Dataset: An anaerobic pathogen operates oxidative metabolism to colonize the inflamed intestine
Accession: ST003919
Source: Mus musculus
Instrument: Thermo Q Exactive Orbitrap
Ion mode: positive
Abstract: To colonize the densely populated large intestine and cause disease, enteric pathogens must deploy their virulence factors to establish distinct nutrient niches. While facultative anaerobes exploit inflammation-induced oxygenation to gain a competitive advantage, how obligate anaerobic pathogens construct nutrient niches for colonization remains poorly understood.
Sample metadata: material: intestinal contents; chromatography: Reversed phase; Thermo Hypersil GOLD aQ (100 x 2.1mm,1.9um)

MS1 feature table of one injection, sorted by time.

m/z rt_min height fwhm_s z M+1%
134.081 0.43 8.2e5 5 - -
118.086 0.46 3.0e6 3 1 6
98.512 0.47 1.5e6 7 - -
113.964 0.48 1.2e6 7 - -
98.512 0.48 1.5e6 2 - -
182.985 0.48 8.6e5 2 - -
118.086 0.48 2.9e6 3 - -
90.526 0.48 7.9e5 3 - -
118.086 0.52 2.9e6 1 - -
98.512 0.52 1.5e6 3 - -
85.085 0.54 1.5e6 3 - -
141.959 0.55 1.2e6 13 - -
182.985 0.55 9.2e5 12 - -
98.512 0.55 1.3e6 2 - -
118.086 0.61 3.0e6 8 - -
106.086 0.61 8.9e5 3 - -
134.081 0.61 8.5e5 10 - -
113.964 0.64 1.1e6 6 - -
106.086 0.66 9.0e5 12 - -
134.081 0.67 7.9e5 2 - -
98.512 0.67 1.5e6 2 - -
134.081 0.69 8.3e5 1 - -
85.085 0.70 1.5e6 2 - -
98.512 0.72 1.5e6 2 1 7
113.964 0.73 1.1e6 4 - -
98.512 0.73 1.4e6 1 1 7
85.085 0.74 1.5e6 2 - -
141.959 0.75 1.2e6 4 - -
182.985 0.75 8.0e5 2 - -
98.512 0.76 1.5e6 2 - -
134.081 0.77 7.9e5 3 - -
98.512 0.78 1.4e6 1 - -
141.959 0.78 1.2e6 1 - -
146.165 0.80 3.2e6 1 1 20
118.086 0.80 3.0e6 4 - -
113.964 0.80 1.0e6 2 - -
275.208 0.84 7.9e5 7 - -
73.532 0.86 7.9e6 1 - -
110.009 0.86 7.1e6 1 - -
90.526 0.86 4.4e6 1 - -
81.521 0.86 3.0e6 1 - -
152.111 0.86 1.7e6 2 2 15
100.025 0.87 5.8e6 1 - -
153.033 0.87 3.0e6 1 - -
129.139 0.87 2.9e6 5 - -
130.017 0.87 2.0e6 1 - -
138.108 0.87 1.8e6 6 - -
129.594 0.87 1.6e6 6 - -
171.100 0.87 1.3e6 6 - -
102.022 0.87 1.0e6 1 - -
83.039 0.87 5.3e6 1 - -
112.112 0.87 1.5e6 5 - -
173.626 0.87 9.7e5 6 2 20
142.590 0.87 1.5e6 5 - -
202.629 0.87 8.2e5 6 - -
259.213 0.87 8.0e5 4 - -
143.997 0.88 2.4e6 1 - -
74.032 0.88 6.9e6 2 - -
168.026 0.88 2.0e6 5 - -
89.009 0.88 1.3e6 2 - -
153.033 0.89 7.1e6 2 - -
91.543 0.89 5.5e6 2 - -
223.989 0.90 5.5e6 4 1 5
102.034 0.90 2.8e6 3 - -
99.531 0.90 2.6e6 2 - -
100.011 0.90 1.1e6 5 - -
187.629 0.90 9.0e5 6 - -
115.964 0.90 8.9e5 5 - -
198.603 0.90 8.3e5 5 2 27
98.512 0.90 2.3e6 4 - -
98.014 0.90 2.1e6 5 - -
156.593 0.90 1.1e6 6 - -
218.984 0.90 9.8e5 4 - -
145.010 0.90 8.3e5 5 - -
265.016 0.90 7.6e6 4 1 21
152.036 0.90 7.3e6 5 1 10
242.000 0.90 7.1e6 4 - -
239.967 0.90 5.7e6 5 1 12
74.033 0.90 4.8e6 3 - -
71.029 0.90 4.6e6 3 - -
113.964 0.90 2.6e6 6 - -
91.028 0.90 2.4e6 5 - -
243.997 0.90 2.3e6 4 - -
102.970 0.90 2.2e6 3 - -
243.000 0.90 2.2e6 4 - -
228.614 0.90 2.1e6 5 2 19
84.038 0.90 1.8e6 5 - -
99.512 0.90 1.7e6 4 - -
124.041 0.90 1.3e6 4 - -
185.984 0.90 1.3e6 5 - -
184.986 0.90 1.2e6 5 - -
280.993 0.90 1.0e6 4 - -
301.151 0.90 9.9e5 5 - -
194.975 0.90 9.8e5 5 - -
75.032 0.90 8.0e5 4 - -
112.087 0.91 4.7e6 7 - -
143.997 0.91 4.0e6 4 - -
95.044 0.91 3.9e6 5 - -
94.546 0.91 3.4e6 5 - -
190.979 0.91 2.2e6 5 - -
224.990 0.91 1.2e6 4 - -
88.024 0.91 9.5e5 5 - -
71.530 0.91 9.5e5 3 - -
72.081 0.91 9.1e5 7 - -
255.944 0.91 7.9e5 5 - -
263.933 0.91 7.8e5 4 - -
74.032 0.91 8.8e6 4 - -
91.543 0.91 7.1e6 3 - -
169.046 0.91 2.8e6 5 - -
94.547 0.91 2.1e6 4 - -
89.507 0.91 1.9e6 4 - -
257.977 0.91 1.6e6 5 1 19
153.949 0.91 1.6e6 5 - -
181.988 0.91 1.4e6 5 - -
92.541 0.91 1.2e6 5 - -
72.028 0.91 9.9e5 5 - -
117.576 0.91 7.7e5 4 - -
79.018 0.92 7.6e6 4 - -
71.029 0.92 4.6e6 2 - -
129.020 0.92 4.5e6 3 1 9
149.953 0.92 4.0e6 5 - -
141.959 0.92 3.2e6 6 - -
267.013 0.92 2.3e6 4 1 12
151.950 0.92 2.1e6 5 - -
86.993 0.92 1.9e6 5 1 14
182.985 0.92 1.8e6 6 - -
198.940 0.92 1.8e6 4 - -
200.973 0.92 9.8e5 4 - -
92.043 0.92 9.0e5 4 - -
103.050 0.92 8.7e5 3 - -
215.127 0.92 8.5e5 5 - -
218.150 0.92 4.7e6 4 1 8
84.012 0.92 4.0e6 3 - -
83.015 0.92 3.1e6 4 - -
102.970 0.92 2.1e6 2 - -
112.967 0.92 1.8e6 5 - -
146.030 0.92 1.7e6 5 - -
216.951 0.92 1.6e6 5 - -
109.579 0.92 1.6e6 3 - -
124.087 0.92 1.5e6 6 - -
129.576 0.92 1.3e6 2 - -
97.992 0.92 1.2e6 4 - -
214.918 0.92 1.1e6 5 - -
144.957 0.92 1.0e6 5 - -
126.990 0.92 8.3e5 4 - -
204.134 0.93 3.9e6 4 - -
248.161 0.93 1.7e6 3 - -
192.976 0.93 1.4e6 5 1 14
95.061 0.93 1.2e6 6 - -
129.102 0.93 1.1e6 3 - -
118.035 0.93 9.1e5 5 - -
98.512 0.93 2.5e6 2 - -
140.962 0.93 2.4e6 5 - -
261.156 0.93 2.2e6 3 1 14
275.171 0.93 1.9e6 3 - -
232.141 0.93 1.7e6 4 - -
309.166 0.93 1.5e6 3 - -
246.156 0.93 1.1e6 3 - -
262.151 0.93 1.0e6 2 - -
139.527 0.93 9.6e5 4 - -
138.089 0.93 9.2e5 3 - -
234.145 0.94 3.0e6 4 1 14
276.156 0.94 1.3e6 3 - -
283.140 0.94 1.0e6 3 - -
102.571 0.94 8.1e5 3 - -
163.108 0.94 2.2e6 2 - -
234.181 0.94 1.1e6 4 - -
198.087 0.94 8.5e5 3 - -
174.160 0.94 8.1e5 7 - -
168.077 0.94 6.2e6 3 1 9
131.129 0.94 3.9e6 5 1 6
156.077 0.94 2.4e6 2 - -
90.977 0.94 1.8e6 1 - -
265.112 0.94 8.5e5 3 - -
215.088 0.95 1.5e6 3 1 11
182.093 0.95 1.0e6 4 - -
161.129 0.95 1.0e6 6 - -
189.171 0.95 8.3e5 5 - -
231.065 0.95 8.2e5 2 - -
238.155 0.95 1.9e6 3 1 19
152.947 0.96 8.7e5 2 - -
204.957 0.96 3.1e6 2 1 13
272.944 0.96 2.5e6 2 1 11
220.935 0.96 1.7e6 2 - -
340.932 0.97 1.3e6 2 - -
288.918 0.97 1.3e6 2 - -
356.905 0.97 9.5e5 2 - -
408.919 0.97 9.5e5 2 - -
424.893 0.97 9.1e5 2 - -
288.922 0.97 8.8e5 2 - -
169.095 0.97 5.7e6 3 1 7
191.077 0.97 4.6e6 4 1 7
327.052 0.98 1.8e6 3 1 12
304.150 0.98 9.8e5 3 - -
180.895 0.98 1.2e6 2 - -
164.921 0.98 1.2e6 2 - -
248.882 0.98 8.2e5 2 - -
207.051 0.99 2.5e6 4 - -
343.026 0.99 1.6e6 3 1 9
82.027 0.99 1.1e6 5 - -
